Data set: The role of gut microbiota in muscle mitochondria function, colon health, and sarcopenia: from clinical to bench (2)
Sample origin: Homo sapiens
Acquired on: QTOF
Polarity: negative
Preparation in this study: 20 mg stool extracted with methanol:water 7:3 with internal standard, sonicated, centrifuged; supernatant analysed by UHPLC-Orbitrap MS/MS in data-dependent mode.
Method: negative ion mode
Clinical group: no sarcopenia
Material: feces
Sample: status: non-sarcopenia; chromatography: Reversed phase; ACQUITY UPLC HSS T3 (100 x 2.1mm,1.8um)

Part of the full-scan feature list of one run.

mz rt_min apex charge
283.028 0.69 1.2e3 -
61.989 0.69 2.3e3 -
141.017 0.70 1.6e4 1
201.025 0.70 1.3e4 -
159.966 0.70 2.9e3 -
299.003 0.70 2.5e3 1
980.013 0.70 2.0e3 -
396.979 0.70 2.0e3 -
203.024 0.70 1.6e3 -
156.991 0.71 3.8e4 1
59.015 0.71 1.4e4 -
352.944 0.71 3.8e3 -
450.921 0.71 3.1e3 -
494.956 0.71 2.3e3 1
434.947 0.71 2.0e3 -
336.970 0.71 1.6e3 -
243.076 0.71 1.6e3 -
254.967 0.71 1.4e3 -
145.098 0.73 3.3e3 -
79.958 0.73 1.9e3 -
194.946 0.73 2.4e3 -
78.960 0.74 3.2e4 -
132.031 0.74 9.2e3 -
104.036 0.74 3.6e3 -
146.046 0.75 3.6e4 1
120.064 0.75 1.2e4 1
88.041 0.75 9.2e3 -
102.056 0.75 6.3e3 -
118.051 0.75 3.0e3 1
185.022 0.75 2.7e3 -
131.082 0.75 2.7e3 -
128.036 0.75 2.6e3 -
110.985 0.75 1.4e3 -
184.002 0.76 4.2e3 -
281.978 0.76 2.1e3 -
174.088 0.76 1.7e3 -
217.003 0.77 2.9e3 1
218.040 0.77 2.1e3 -
396.979 0.78 1.4e3 -
494.956 0.78 1.4e3 -
156.991 0.78 4.1e4 1
59.015 0.78 1.5e4 1
141.017 0.78 9.2e3 1
450.921 0.78 4.5e3 -
352.945 0.78 4.3e3 -
452.013 0.78 3.7e3 -
354.036 0.78 2.7e3 -
549.989 0.78 2.6e3 1
548.897 0.78 2.0e3 -
254.967 0.78 1.4e3 -
646.874 0.78 1.2e3 -
256.059 0.79 2.1e4 1
240.083 0.79 3.4e3 -
300.049 0.79 3.0e3 -
158.082 0.81 1.2e5 1
114.056 0.81 3.6e3 -
152.083 0.81 2.7e3 -
355.127 0.81 2.5e3 -
119.035 0.81 1.4e3 -
202.072 0.82 1.2e5 1
144.103 0.82 5.6e3 -
101.025 0.82 2.1e3 -
217.119 0.82 2.0e3 -
173.094 0.82 1.9e3 -
423.161 0.82 1.8e3 -
89.025 0.82 1.8e3 -
113.025 0.82 1.6e3 -
156.067 0.82 1.6e3 -
187.108 0.82 1.5e3 -
84.046 0.82 1.4e3 -
146.046 0.83 1.4e4 -
172.062 0.83 7.2e3 -
274.103 0.83 3.9e3 -
251.077 0.83 3.4e3 -
308.098 0.83 2.5e3 -
132.030 0.83 2.2e3 -
454.154 0.83 1.7e3 -
231.098 0.83 1.7e3 -
258.108 0.83 1.6e3 -
200.057 0.83 1.6e3 -
179.056 0.83 1.5e3 -
526.177 0.83 1.4e3 1
174.041 0.83 2.5e4 1
116.072 0.83 1.1e4 -
128.036 0.83 8.0e3 1
130.051 0.83 5.7e3 -
230.067 0.83 2.7e3 -
214.081 0.83 2.6e3 -
245.114 0.83 2.3e3 -
161.045 0.83 1.6e3 -
262.093 0.83 1.4e3 -
87.009 0.83 1.3e3 -
133.015 0.84 4.5e3 -
177.040 0.84 3.3e3 -
323.098 0.84 3.0e3 1
115.004 0.84 2.6e3 -
221.067 0.84 2.1e3 -
256.093 0.84 1.9e3 -
306.083 0.84 1.8e3 -
232.083 0.84 1.7e3 -
305.088 0.84 1.7e3 -
217.072 0.84 1.6e3 -
290.087 0.84 1.6e3 -
189.041 0.84 1.5e3 -
219.051 0.84 1.4e3 -
217.038 0.84 1.4e3 -
249.061 0.84 1.4e3 -
260.077 0.84 1.4e3 -
218.067 0.84 1.2e3 -
184.073 0.85 2.4e4 1
140.083 0.85 1.4e4 1
252.073 0.85 6.1e3 -
128.072 0.85 5.8e3 -
191.056 0.85 2.7e3 -
147.030 0.85 2.4e3 -
201.050 0.85 2.3e3 -
317.098 0.85 1.8e3 -
272.080 0.85 1.7e3 -
233.066 0.85 1.7e3 -
287.077 0.85 1.6e3 -
289.140 0.85 1.4e3 -
231.051 0.85 1.4e3 -
185.022 0.85 1.4e3 -
129.020 0.85 1.3e3 -
215.057 0.85 1.3e3 -
188.056 0.86 4.2e4 1
144.066 0.86 3.5e3 -
216.088 0.86 3.2e3 -
292.103 0.86 1.4e3 -
257.067 0.86 1.3e3 -
203.056 0.86 1.3e3 -
170.046 0.86 1.3e3 -
111.021 0.87 2.6e3 -
186.077 0.88 1.3e3 -
201.025 0.88 3.0e3 -
217.003 0.89 4.9e3 -
151.026 0.89 3.6e3 -
61.989 0.89 2.0e3 -
146.966 0.91 1.3e3 -
249.978 0.93 1.3e3 -
78.959 0.97 1.9e4 -
130.088 0.98 2.3e3 -
189.957 0.99 1.4e3 -
144.103 1.03 1.8e3 -
184.071 1.07 1.9e3 -
197.808 1.09 5.3e3 -
195.811 1.09 4.6e3 -
160.842 1.09 3.9e3 -
162.840 1.09 3.5e3 -
199.805 1.09 2.3e3 -
219.846 1.09 1.4e3 -
79.958 1.12 3.1e3 -
61.989 1.12 2.9e3 -
148.043 1.12 1.7e3 -
423.124 1.12 1.6e3 -
386.093 1.12 1.2e3 -
96.961 1.13 5.6e4 -
188.056 1.13 3.2e4 1
180.067 1.13 6.8e3 1
252.074 1.13 6.0e3 -
135.031 1.13 4.8e3 -
111.021 1.13 2.9e3 -
128.036 1.13 2.6e3 -
144.066 1.13 2.5e3 -
122.025 1.13 2.1e3 -
134.047 1.13 2.0e3 -
228.098 1.13 1.9e3 -
167.021 1.13 1.9e3 -
245.114 1.13 1.8e3 -
78.035 1.13 1.8e3 -
98.957 1.13 1.5e3 -
214.072 1.13 1.5e3 -
183.016 1.13 1.4e3 -
323.099 1.13 1.4e3 -
102.056 1.13 1.2e3 -
151.026 1.14 3.3e4 1
108.021 1.14 1.9e3 -
216.088 1.14 1.3e3 -
119.026 1.17 1.5e3 -
168.047 1.18 2.0e3 1
175.025 1.19 1.2e5 1
157.014 1.19 5.2e4 1
131.035 1.19 8.1e3 1
113.025 1.19 2.9e3 -
130.088 1.20 4.0e4 1
87.046 1.20 9.7e3 1
184.062 1.21 1.2e3 -
116.018 1.23 1.7e3 -
232.028 1.23 1.4e3 -
121.045 1.24 4.1e4 1
77.055 1.24 7.7e3 1
102.027 1.24 2.8e3 -
94.030 1.25 2.9e3 -
283.882 1.25 1.9e3 -
281.885 1.25 1.7e3 -
247.906 1.25 1.4e3 -
245.909 1.26 2.2e3 -
117.020 1.26 2.0e3 -
238.072 1.26 1.7e3 -
165.042 1.29 1.3e3 -
153.032 1.31 1.4e3 -
103.040 1.31 1.3e3 -
159.066 1.54 1.7e3 -
215.886 1.56 1.6e3 -
189.040 1.57 1.6e3 -
189.957 1.60 1.3e3 -
249.978 1.67 1.6e3 -
87.046 1.72 1.6e4 1
255.899 1.72 3.6e3 -
257.897 1.72 2.2e3 -
113.025 1.72 1.7e3 -
131.035 1.72 2.9e4 1
291.877 1.72 3.8e3 1
164.072 1.81 4.2e4 1
147.046 1.81 2.3e3 -
225.088 1.86 1.4e3 -
173.082 1.87 1.6e3 -
152.036 1.89 1.9e3 -
144.045 2.01 2.0e3 1
158.082 2.02 2.1e3 -
131.035 2.03 1.9e3 -
218.103 2.06 9.8e3 1
203.056 2.16 1.3e3 -
229.156 2.18 2.1e3 -
216.088 2.19 1.6e3 -
189.077 2.21 3.0e3 -
189.041 2.24 1.8e3 -
157.014 2.24 1.3e3 -
142.033 2.25 1.6e3 -
160.041 2.26 1.5e4 1
206.046 2.27 9.0e3 1
178.051 2.27 2.3e3 -
162.056 2.27 1.8e3 -
254.067 2.31 3.6e3 1
184.062 2.31 6.5e3 1
195.053 2.32 6.1e3 1
124.041 2.32 1.5e3 -
208.114 2.36 5.1e3 1
203.083 2.39 3.2e3 1
145.051 2.40 7.3e3 1
131.071 2.41 1.5e4 1
101.061 2.41 1.4e3 -
198.033 2.43 3.3e3 -
187.061 2.44 1.6e3 -
185.046 2.44 1.4e3 -
145.051 2.52 4.7e3 -
101.061 2.52 2.0e3 -
143.865 2.58 2.1e3 -
324.022 2.60 1.7e3 -
141.868 2.67 3.4e3 -
157.087 2.70 7.3e3 1
325.007 2.70 6.0e3 1
458.261 2.70 2.1e3 1
276.098 2.75 1.8e3 -
290.070 2.75 1.5e3 -
365.135 2.75 1.4e3 1
1012.503 2.80 1.7e3 1
145.051 2.83 4.3e3 -
136.077 2.83 3.6e3 -
101.061 2.83 1.9e3 -
486.256 2.84 1.9e3 1
259.118 2.85 5.2e3 1
138.056 2.85 2.7e3 -
671.335 2.89 1.9e3 1
215.083 2.93 5.7e3 1
206.046 2.95 5.2e3 -
162.056 2.95 1.4e3 -
119.018 2.97 2.5e3 -
201.077 2.98 1.5e3 -
181.014 2.98 1.4e3 -
183.083 3.04 7.2e4 1
139.092 3.04 5.4e3 1
343.923 3.04 2.7e3 1
182.076 3.04 1.5e3 -
230.102 3.05 1.2e3 -
159.067 3.07 9.2e4 1
115.077 3.07 7.8e3 -
97.066 3.07 7.7e3 1
319.908 3.07 2.8e3 -
283.930 3.07 2.7e3 -
321.904 3.07 2.7e3 -
285.928 3.07 1.7e3 -
181.049 3.08 1.6e3 -
87.046 3.09 7.4e4 1
229.098 3.09 6.4e3 -
273.124 3.09 1.7e3 -
164.836 3.11 1.4e3 -
475.087 3.14 1.4e3 -
162.839 3.16 4.4e3 -
229.098 3.17 2.5e3 1
361.092 3.24 3.4e3 1
236.056 3.24 1.2e3 -
143.071 3.24 1.2e3 -
243.081 3.28 1.5e3 -
217.108 3.31 2.7e3 1
159.066 3.34 2.0e3 -
107.051 3.36 2.2e3 -
144.045 3.37 8.5e3 1
146.062 3.37 8.3e3 1
128.051 3.37 1.7e3 -
377.135 3.38 5.2e3 1
345.109 3.38 1.5e3 -
257.129 3.38 1.5e3 -
259.118 3.43 2.0e3 -
257.819 3.44 2.7e3 -
331.118 3.44 2.8e3 1
221.844 3.47 2.5e3 -
247.118 3.48 1.5e3 -
160.842 3.49 5.2e3 -
219.846 3.49 4.2e3 -
243.124 3.53 5.5e4 1
190.051 3.53 4.1e4 1
146.062 3.53 1.6e4 1
144.045 3.53 2.4e3 -
367.988 3.53 2.0e3 -
403.964 3.53 1.3e3 -
369.985 3.53 1.3e3 -
131.038 3.53 1.4e3 -
215.092 3.55 1.8e3 -
229.144 3.56 2.1e3 -
159.067 3.58 4.1e5 1
115.077 3.58 9.2e4 1
141.056 3.58 6.8e3 1
319.908 3.58 6.1e3 1
341.121 3.58 3.3e3 1
244.043 3.58 2.6e3 -
279.015 3.58 1.6e3 -
283.930 3.58 4.8e3 1
323.901 3.58 1.7e3 -
285.171 3.59 2.6e3 1
345.097 3.62 1.2e3 -
361.140 3.63 2.8e3 1
844.385 3.63 1.8e3 1
121.030 3.63 1.2e3 -
598.355 3.65 6.4e3 1
217.108 3.65 2.6e3 -
119.053 3.65 1.3e3 -
243.124 3.66 1.3e4 1
323.161 3.66 3.3e3 1
145.087 3.67 2.6e3 -
241.108 3.70 2.4e4 1
227.129 3.70 2.7e3 1
181.086 3.70 2.1e3 -
401.949 3.70 1.2e3 -
365.972 3.71 1.6e3 -
184.097 3.72 1.3e3 -
159.066 3.73 7.6e3 1
115.077 3.73 1.8e3 -
209.045 3.73 1.7e3 -
173.082 3.77 3.5e4 1
111.082 3.77 3.0e3 -
297.947 3.77 1.6e3 -
333.923 3.77 1.4e3 -
335.919 3.78 1.3e3 -
199.805 3.80 3.3e3 -
219.846 3.82 4.2e3 -
275.150 3.83 1.8e3 -
257.819 3.84 3.0e3 -
197.808 3.85 6.5e3 -
255.822 3.85 2.9e3 -
301.071 3.89 3.2e3 1
273.077 3.89 1.5e3 -
233.093 3.90 2.6e3 -
331.139 3.90 2.2e3 -
285.170 3.92 1.6e3 -
402.154 3.93 1.3e3 1
165.056 3.94 3.3e3 -
195.811 3.95 5.5e3 -
221.843 3.95 2.9e3 -
287.093 3.99 6.9e3 1
500.217 3.99 3.0e3 1
98.067 4.00 7.6e4 1
156.072 4.00 5.0e4 1
323.161 4.00 8.4e3 1
112.082 4.00 5.6e3 1
185.082 4.00 3.5e3 1
97.060 4.00 2.2e3 -
359.137 4.00 2.1e3 1
261.161 4.00 1.9e3 -
155.065 4.00 1.8e3 -
386.156 4.00 1.7e3 1
141.092 4.00 1.5e3 -
136.077 4.00 1.4e3 -
305.150 4.01 1.6e3 -
400.171 4.01 1.6e3 -
318.909 4.01 1.2e3 -
275.176 4.02 1.5e3 1
307.166 4.03 1.6e3 -
236.056 4.07 1.2e3 -
204.067 4.07 1.1e5 1
220.061 4.07 9.7e3 1
158.061 4.07 8.3e3 -
328.931 4.07 2.6e3 1
249.051 4.07 1.7e3 -
116.051 4.07 1.5e3 -
409.140 4.07 1.4e3 1
130.066 4.07 1.4e3 -
407.124 4.07 1.3e3 -
174.056 4.07 1.3e3 -
421.104 4.07 1.2e3 -
